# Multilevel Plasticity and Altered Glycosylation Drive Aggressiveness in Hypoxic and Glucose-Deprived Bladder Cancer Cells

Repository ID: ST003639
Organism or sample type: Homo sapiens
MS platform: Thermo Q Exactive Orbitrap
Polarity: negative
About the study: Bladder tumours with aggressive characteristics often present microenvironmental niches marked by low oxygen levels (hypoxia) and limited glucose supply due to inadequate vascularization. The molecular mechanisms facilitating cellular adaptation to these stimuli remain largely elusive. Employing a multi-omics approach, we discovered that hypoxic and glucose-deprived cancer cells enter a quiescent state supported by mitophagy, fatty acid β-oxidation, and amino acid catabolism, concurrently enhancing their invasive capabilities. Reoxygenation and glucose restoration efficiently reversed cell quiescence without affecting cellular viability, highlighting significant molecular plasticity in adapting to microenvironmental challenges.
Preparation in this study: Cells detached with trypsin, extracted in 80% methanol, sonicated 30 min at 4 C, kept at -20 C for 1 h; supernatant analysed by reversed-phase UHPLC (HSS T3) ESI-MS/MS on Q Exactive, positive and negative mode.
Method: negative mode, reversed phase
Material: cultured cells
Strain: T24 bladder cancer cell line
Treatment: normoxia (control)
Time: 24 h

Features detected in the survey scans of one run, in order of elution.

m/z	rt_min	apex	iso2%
278.903	0.02	3.4e5	-
194.990	0.03	1.6e5	-
178.984	0.03	1.5e5	-
409.820	0.06	1.1e5	-
239.916	0.08	2.2e5	-
238.958	0.08	1.4e5	-
177.941	0.08	8.7e4	-
167.973	0.11	4.2e5	-
306.860	0.11	3.8e5	-
195.894	0.11	1.8e5	-
317.823	0.11	8.6e4	-
339.841	0.11	8.2e4	-
190.858	0.11	7.5e4	-
174.964	0.11	5.9e4	-
342.825	0.13	1.2e5	-
341.849	0.13	1.2e5	-
196.921	0.13	6.9e4	-
106.992	0.15	3.5e5	-
342.845	0.15	2.6e5	-
299.883	0.15	1.9e5	-
311.834	0.15	1.7e5	-
234.856	0.15	1.7e5	-
119.914	0.15	1.5e5	-
140.953	0.15	1.3e5	-
145.930	0.15	1.2e5	-
101.924	0.15	7.9e4	-
316.872	0.15	5.2e4	-
222.914	0.17	3.6e5	-
166.924	0.17	2.8e5	-
232.859	0.17	2.8e5	-
450.846	0.17	2.0e5	-
367.836	0.17	1.8e5	-
248.913	0.17	7.6e4	-
174.963	0.17	6.5e4	-
222.900	0.17	5.3e4	-
118.965	0.17	5.1e4	-
248.888	0.17	5.1e4	-
567.773	0.17	4.8e4	-
208.936	0.19	3.1e5	-
230.883	0.19	2.1e5	-
226.913	0.19	6.9e4	-
296.865	0.19	5.4e4	-
163.941	0.22	4.3e5	-
267.899	0.22	1.8e5	-
195.888	0.22	1.5e5	-
127.039	0.22	5.8e4	-
155.026	0.22	5.6e4	-
87.924	0.24	3.1e5	-
370.870	0.24	2.7e5	-
241.883	0.24	2.5e5	-
135.946	0.24	2.0e5	-
314.819	0.24	1.8e5	-
281.856	0.24	1.8e5	-
178.971	0.24	1.6e5	-
369.874	0.24	1.0e5	-
296.831	0.24	8.8e4	-
309.869	0.24	6.8e4	-
456.755	0.24	6.6e4	-
454.820	0.24	6.4e4	-
128.959	0.24	5.1e4	-
182.955	0.26	3.3e5	-
386.843	0.26	2.8e5	-
215.880	0.26	1.8e5	-
237.908	0.26	1.5e5	-
153.912	0.26	1.2e5	-
208.961	0.26	6.3e4	-
184.876	0.26	6.1e4	-
353.896	0.26	5.5e4	-
213.888	0.28	3.7e5	-
223.912	0.28	3.2e5	-
151.986	0.28	2.0e5	-
205.916	0.28	9.0e4	-
190.935	0.28	6.5e4	-
150.989	0.28	6.3e4	-
296.852	0.28	6.0e4	-
207.941	0.28	5.9e4	-
337.878	0.30	4.7e5	-
324.847	0.30	4.5e5	-
161.925	0.30	4.1e5	-
280.942	0.30	3.2e5	-
180.912	0.30	2.5e5	-
279.862	0.30	2.3e5	-
326.844	0.30	2.0e5	-
125.898	0.30	1.9e5	-
127.869	0.30	1.7e5	-
246.966	0.30	1.7e5	-
152.986	0.30	1.4e5	-
218.964	0.30	9.8e4	-
316.802	0.30	9.0e4	-
308.899	0.30	6.7e4	-
397.857	0.30	6.3e4	-
257.955	0.30	6.0e4	-
318.799	0.30	5.6e4	-
123.901	0.33	5.8e5	-
252.947	0.33	4.3e5	-
240.903	0.33	4.0e5	-
212.885	0.33	3.6e5	-
144.943	0.33	3.4e5	-
168.949	0.33	2.9e5	-
125.872	0.33	2.8e5	-
